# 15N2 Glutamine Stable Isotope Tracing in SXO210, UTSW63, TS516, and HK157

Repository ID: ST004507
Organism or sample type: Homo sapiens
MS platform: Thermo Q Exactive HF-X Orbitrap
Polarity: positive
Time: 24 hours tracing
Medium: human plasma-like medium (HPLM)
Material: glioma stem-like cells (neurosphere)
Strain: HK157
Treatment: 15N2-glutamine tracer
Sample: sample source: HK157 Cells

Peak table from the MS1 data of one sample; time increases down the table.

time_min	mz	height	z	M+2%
5.50	170.131	9.7e4	-	-
5.50	146.925	9.4e4	-	-
5.50	107.049	6.2e4	-	-
5.50	235.079	3.5e4	-	-
5.50	465.142	2.8e4	-	-
5.50	311.133	2.7e4	-	-
5.52	210.049	4.2e5	1	-
5.52	157.108	1.3e5	-	-
5.52	241.997	8.2e4	-	-
5.52	149.059	5.6e4	-	-
5.52	139.111	3.7e4	-	-
5.52	262.164	3.2e4	-	-
5.52	167.083	2.8e4	-	-
5.54	131.049	7.0e4	-	-
5.54	266.015	5.7e4	-	-
5.54	222.054	4.3e4	-	-
5.54	96.927	3.7e4	-	-
5.54	93.069	2.8e4	-	-
5.54	250.042	2.8e4	-	-
5.56	115.123	2.4e5	-	-
5.56	106.086	1.7e5	-	-
5.56	166.046	6.8e4	-	-
5.56	292.052	3.4e4	-	-
5.56	166.054	2.4e4	-	-
5.58	456.123	7.4e4	-	-
5.58	234.917	5.0e4	-	-
5.58	188.175	4.1e4	-	-
5.58	98.975	3.7e4	-	-
5.60	204.068	1.9e5	-	-
5.60	162.899	1.5e5	-	-
5.60	204.106	6.5e4	-	-
5.60	204.132	5.0e4	-	-
5.60	180.978	3.5e4	-	-
5.62	200.893	1.1e5	-	-
5.62	144.101	9.2e4	-	-
5.62	177.142	7.0e4	-	-
5.62	123.079	5.3e4	-	-
5.62	140.986	4.6e4	-	-
5.62	228.231	4.0e4	-	-
5.64	291.069	4.0e5	1	-
5.64	94.929	3.4e5	-	-
5.64	224.836	1.9e5	-	-
5.64	226.104	1.7e5	-	-
5.64	119.083	1.3e5	-	-
5.64	269.087	1.1e5	-	-
5.64	192.039	1.1e5	-	-
5.64	202.969	8.1e4	-	-
5.64	170.096	7.5e4	-	-
5.64	208.169	6.9e4	-	-
5.64	313.051	5.9e4	-	-
5.64	170.170	5.7e4	-	-
5.64	146.018	5.0e4	-	-
5.64	178.873	4.8e4	-	-
5.64	213.159	4.6e4	-	-
5.64	314.145	3.3e4	-	-
5.66	306.059	2.3e5	-	-
5.66	290.085	2.1e5	-	-
5.66	184.919	1.4e5	-	-
5.66	177.134	1.2e5	-	-
5.66	205.120	8.0e4	-	-
5.66	262.201	7.2e4	-	-
5.66	300.860	5.8e4	-	-
5.66	187.126	5.5e4	-	-
5.66	481.210	5.4e4	-	-
5.66	385.151	5.4e4	-	-
5.66	167.078	5.3e4	-	-
5.66	114.055	4.9e4	-	-
5.66	304.898	4.7e4	-	-
5.66	373.061	4.6e4	-	-
5.66	333.333	4.5e4	-	-
5.66	145.049	4.3e4	-	-
5.66	82.945	4.0e4	-	-
5.66	237.115	4.0e4	-	-
5.66	102.034	3.8e4	-	-
5.66	232.032	3.5e4	-	-
5.66	80.309	3.2e4	-	-
5.66	90.074	3.0e4	-	-
5.68	152.056	4.4e5	-	-
5.68	143.117	2.1e5	-	-
5.68	120.966	1.9e5	-	-
5.68	136.940	1.8e5	-	-
5.68	250.891	1.3e5	-	-
5.68	257.146	1.1e5	-	-
5.68	169.133	9.7e4	-	-
5.68	268.103	9.1e4	-	-
5.68	355.069	8.9e4	-	-
5.68	329.025	7.7e4	-	-
5.68	168.946	7.3e4	-	-
5.68	170.169	6.3e4	-	-
5.68	300.858	5.8e4	-	-
5.68	102.055	4.7e4	-	-
5.68	109.076	4.2e4	-	-
5.68	260.905	3.9e4	-	-
5.70	357.087	1.0e5	-	-
5.70	167.048	9.6e4	-	-
5.70	132.098	6.7e4	-	-
5.70	379.068	6.4e4	-	-
5.70	282.839	6.1e4	-	-
5.70	170.124	5.9e4	-	-
5.70	242.078	5.5e4	-	-
5.70	395.042	5.2e4	-	-
5.72	242.099	2.7e5	-	-
5.72	176.875	1.8e5	-	-
5.72	280.054	1.4e5	-	-
5.72	132.104	1.3e5	-	-
5.72	264.081	1.2e5	-	-
5.72	224.834	1.2e5	-	-
5.72	118.091	1.1e5	-	-
5.72	266.865	1.0e5	-	-
5.72	202.107	6.8e4	-	-
5.72	112.095	6.3e4	-	-
5.72	192.110	5.8e4	-	-
5.72	290.883	4.8e4	-	-
5.72	85.040	4.2e4	-	-
5.72	218.942	3.3e4	-	-
5.74	262.981	6.8e4	-	-
5.74	267.076	5.0e4	-	-
5.74	80.954	4.2e4	-	-
5.74	206.027	3.7e4	-	-
5.74	316.079	3.0e4	-	-
5.74	178.035	2.7e4	-	-
5.75	140.001	2.8e5	-	-
5.75	245.095	1.3e5	-	-
5.75	170.132	6.0e4	-	-
5.75	227.084	4.8e4	-	-
5.75	285.870	2.9e4	-	-
5.75	351.842	2.8e4	-	-
5.77	262.977	4.1e4	-	-
5.77	372.829	3.2e4	-	-
5.79	170.132	7.5e4	-	-
5.79	170.133	5.7e4	-	-
5.79	154.004	5.3e4	-	-
5.81	140.001	3.5e5	-	-
5.81	353.115	3.8e4	-	-
5.81	335.868	3.3e4	-	-
5.81	207.017	3.2e4	-	-
5.81	211.996	3.1e4	-	-
5.81	84.911	2.5e4	-	-
5.81	370.848	2.4e4	-	-
5.83	164.091	1.2e5	-	-
5.83	189.969	3.9e4	-	-
5.83	176.029	3.5e4	-	-
5.83	179.906	3.3e4	-	-
5.83	354.874	2.5e4	-	-
5.85	264.884	3.6e4	-	-
5.85	148.096	3.2e4	-	-
5.87	114.091	4.3e5	-	-
5.87	157.108	1.4e5	1	-
5.87	111.055	6.6e4	-	-
5.87	335.027	3.7e4	-	-
5.87	205.943	3.7e4	-	-
5.87	225.029	3.6e4	-	-
5.87	266.876	3.4e4	-	-
5.87	132.104	3.4e4	-	-
5.87	365.835	3.0e4	-	-
5.87	226.889	2.7e4	-	-
5.89	293.895	3.5e5	-	-
5.89	248.148	3.5e5	1	-
5.89	208.918	3.4e5	-	-
5.89	309.868	2.8e5	-	-
5.89	378.872	2.2e5	-	-
5.89	224.891	2.0e5	-	-
5.89	394.846	1.8e5	-	-
5.89	479.823	1.3e5	-	-
5.89	325.842	1.3e5	-	-
5.89	133.105	1.3e5	-	-
5.89	410.819	1.3e5	-	-
5.89	463.849	1.1e5	-	-
5.89	495.796	9.9e4	-	-
5.89	184.002	9.3e4	-	-
5.89	564.800	8.4e4	-	-
5.89	580.774	8.0e4	-	-
5.89	141.912	7.6e4	-	-
5.89	362.898	6.9e4	-	-
5.89	420.004	6.2e4	-	-
5.89	548.826	5.7e4	-	-
5.89	319.053	5.0e4	-	-
5.89	132.105	4.9e4	-	-
5.89	511.771	4.6e4	-	-
5.89	596.747	4.5e4	-	-
5.89	132.130	4.0e4	-	-
5.89	351.853	3.9e4	-	-
5.89	333.887	3.7e4	-	-
5.89	290.920	3.5e4	-	-
5.89	311.866	3.3e4	-	-
5.89	168.025	3.2e4	-	-
5.89	412.818	3.1e4	-	-
5.89	103.086	3.0e4	-	-
5.89	396.844	2.9e4	-	-
5.89	86.111	2.7e4	-	-
5.89	520.955	2.7e4	-	-
5.89	504.981	2.4e4	-	-
5.89	274.946	2.4e4	-	-
5.89	497.795	2.4e4	-	-
5.89	146.081	2.4e4	-	-
5.89	750.726	2.3e4	-	-
5.91	192.944	1.8e5	-	-
5.91	277.921	1.4e5	-	-
5.91	240.865	7.2e4	-	-
5.91	148.993	5.5e4	-	-
5.91	349.861	4.8e4	-	-
5.91	125.938	4.8e4	-	-
5.91	330.855	4.2e4	-	-
5.91	434.838	3.4e4	-	-
5.91	404.030	3.3e4	-	-
5.91	82.052	3.2e4	-	-
5.91	426.794	3.1e4	-	-
5.91	314.881	3.0e4	-	-
5.91	418.864	2.5e4	-	-
5.91	161.164	2.4e4	-	-
5.93	248.910	7.3e4	-	-
5.93	367.827	3.1e4	-	-
5.93	209.051	3.1e4	-	-
5.93	415.832	3.1e4	-	-
5.93	399.858	2.9e4	-	-
5.95	139.097	1.1e5	-	-
5.95	101.107	8.9e4	-	-
5.95	163.933	5.2e4	-	-
5.95	232.936	4.5e4	-	-
5.95	245.935	3.9e4	-	-
5.95	311.133	2.4e4	-	-
5.97	104.107	1.4e5	-	-
5.97	285.870	3.3e4	-	-
5.97	269.896	3.3e4	-	-
5.97	138.066	2.7e4	-	-
5.97	265.955	2.4e4	-	-
5.99	96.044	2.9e4	-	-
5.99	146.117	2.7e4	-	-
6.01	166.107	9.0e4	-	-
6.01	351.842	3.2e4	-	-
6.01	335.868	2.5e4	-	-
6.03	247.003	9.2e4	-	-
6.03	290.883	6.2e4	-	-
6.03	282.047	5.1e4	-	-
6.03	98.919	3.5e4	-	-
6.03	329.006	3.1e4	-	-
6.07	94.929	3.4e5	-	-
6.07	266.074	7.4e4	-	-
6.07	244.092	6.2e4	-	-
6.07	372.828	4.1e4	-	-
6.07	144.929	3.4e4	-	-
6.07	364.841	3.0e4	-	-
6.09	176.875	1.8e5	-	-
6.09	152.056	9.7e4	-	-
6.09	178.873	4.0e4	-	-
6.11	146.059	9.2e4	-	-
6.11	190.012	7.2e4	-	-
6.11	200.175	6.3e4	-	-
6.11	174.038	3.9e4	-	-
6.11	224.836	3.6e4	-	-
6.11	331.063	2.6e4	-	-
6.13	249.060	2.2e5	1	-
6.13	265.034	1.5e5	1	-
6.13	144.080	5.4e4	-	-
6.13	281.008	4.8e4	-	-
6.13	277.013	2.7e4	-	-
6.13	216.993	2.6e4	-	-
6.13	206.039	2.4e4	-	-
6.15	118.065	7.2e4	-	-
6.15	172.958	5.4e4	-	-
6.15	252.015	4.1e4	-	-
6.15	132.080	3.5e4	-	-
6.15	236.037	3.4e4	-	-
6.15	166.950	3.1e4	-	-
6.15	296.932	3.1e4	-	-
6.15	190.107	3.0e4	-	-
6.15	287.016	2.8e4	-	-
6.15	206.066	2.6e4	-	-
6.17	135.002	4.3e5	-	-
6.17	133.031	1.7e5	-	-
6.17	114.055	1.6e5	-	-
6.17	150.976	1.3e5	-	-
6.17	195.011	4.5e4	-	-
6.17	159.091	4.5e4	-	-
6.17	292.991	4.3e4	-	-
6.17	217.005	4.0e4	-	-
6.17	308.965	2.6e4	-	-
6.17	98.984	2.5e4	-	-
6.17	209.995	2.5e4	-	-
6.17	188.932	2.5e4	-	-
6.19	332.330	2.9e5	1	-
6.19	360.361	9.0e4	-	-
6.19	304.298	7.0e4	-	-
6.19	104.053	6.0e4	-	-
6.19	194.022	5.4e4	-	-
6.19	335.104	4.8e4	-	-
6.19	761.585	3.4e4	-	-
6.19	223.128	3.3e4	-	-
6.19	156.984	2.8e4	-	-
6.19	290.267	2.4e4	-	-
6.20	320.872	2.5e4	-	-
6.24	234.917	5.8e4	-	-
6.24	111.039	2.6e4	-	-
6.26	266.865	1.3e5	-	-
6.26	290.883	5.5e4	-	-
6.26	282.896	3.9e4	-	-
6.26	274.909	2.7e4	-	-
6.26	216.867	2.6e4	-	-
6.28	168.945	6.9e4	-	-
6.28	282.838	6.0e4	-	-
6.28	266.922	4.8e4	-	-
6.28	348.867	4.3e4	-	-
6.28	260.905	3.9e4	-	-
6.28	322.831	3.5e4	-	-
6.30	200.893	1.4e5	-	-
6.30	278.954	8.1e4	-	-
6.30	372.828	4.3e4	-	-
6.30	318.946	4.0e4	-	-
6.30	356.854	3.3e4	-	-
6.30	112.099	3.1e4	-	-
6.30	388.802	2.6e4	-	-
6.32	309.125	7.1e4	-	-
6.32	188.175	4.0e4	-	-
6.32	316.079	3.3e4	-	-
6.32	413.052	3.3e4	-	-
6.32	302.973	3.0e4	-	-
6.32	244.932	3.0e4	-	-
6.34	353.115	4.5e5	1	-
6.34	162.899	1.5e5	-	-
6.34	262.981	1.3e5	-	-
6.34	222.004	1.2e5	-	-
6.34	247.003	1.1e5	-	-
6.34	306.857	5.9e4	-	-
6.34	262.977	5.2e4	1	35
6.34	397.078	4.3e4	-	-
6.34	344.979	4.2e4	-	-
6.34	242.961	3.8e4	-	-
6.34	329.005	3.7e4	-	-
6.34	160.042	3.7e4	-	-
6.34	294.928	2.7e4	-	-
6.36	184.919	1.5e5	-	-
6.36	250.891	1.3e5	-	-
6.36	158.012	1.2e5	-	-
6.36	332.329	9.1e4	-	-
6.36	375.097	8.4e4	-	-
6.36	133.133	5.7e4	-	-
6.36	391.071	4.2e4	-	-
6.36	195.122	2.9e4	-	-
6.38	79.989	3.1e5	-	-
6.38	332.893	3.4e4	-	-
6.40	162.013	1.4e5	-	-
6.40	177.987	4.9e4	-	-
6.40	206.027	4.2e4	-	-
6.40	130.086	3.6e4	-	-
6.40	364.841	2.7e4	-	-
6.42	180.978	8.5e4	-	-
6.44	156.113	8.8e4	-	-
6.44	114.893	4.0e4	-	-
6.46	188.091	6.4e4	-	-
6.46	465.142	6.3e4	-	-
6.46	89.034	4.6e4	-	-
6.48	167.048	1.8e5	-	-
6.48	216.000	1.6e5	-	-
6.48	198.061	1.3e5	-	-
6.48	152.056	1.2e5	-	-
6.48	284.098	8.3e4	-	-
6.48	242.037	8.3e4	-	-
6.50	354.168	4.2e5	-	-
6.50	191.982	3.7e5	-	-
6.50	224.835	2.0e5	-	-
6.50	252.048	1.9e5	-	-
6.50	306.080	1.7e5	-	-
6.50	213.098	1.7e5	-	-
6.50	420.114	1.6e5	-	-
6.50	157.097	1.3e5	-	-
6.50	162.050	1.3e5	-	-
6.50	255.064	1.2e5	-	-
6.50	252.170	1.2e5	-	-
6.50	94.045	1.1e5	-	-
6.50	239.087	9.9e4	-	-
6.50	300.859	8.1e4	-	-
6.50	371.121	7.2e4	-	-
6.50	337.071	6.7e4	-	-
6.50	436.087	6.2e4	-	-
6.50	414.097	6.0e4	-	-
6.52	71.068	3.8e5	-	-
6.52	297.078	3.6e5	-	-
6.52	138.052	3.5e5	-	-
6.52	251.053	2.4e5	-	-
6.52	200.026	2.1e5	-	-
6.52	313.052	1.8e5	-	-
6.52	214.038	1.8e5	-	-
6.52	114.066	1.8e5	-	-
6.52	277.046	1.1e5	-	-
6.52	353.045	1.1e5	-	-
6.52	434.123	9.0e4	-	-
6.52	419.017	8.5e4	-	-
6.52	112.978	7.2e4	-	-
6.52	220.042	6.9e4	-	-
6.52	98.060	6.7e4	-	-
6.52	77.566	6.2e4	-	-
6.52	337.938	6.0e4	-	-
6.52	281.972	5.9e4	-	-
6.52	96.927	5.7e4	-	-
6.52	77.623	5.6e4	-	-
6.52	156.024	5.5e4	-	-
6.52	106.086	5.2e4	-	-
6.52	109.076	4.9e4	-	-
6.52	302.045	4.8e4	-	-
6.52	195.121	4.4e4	-	-
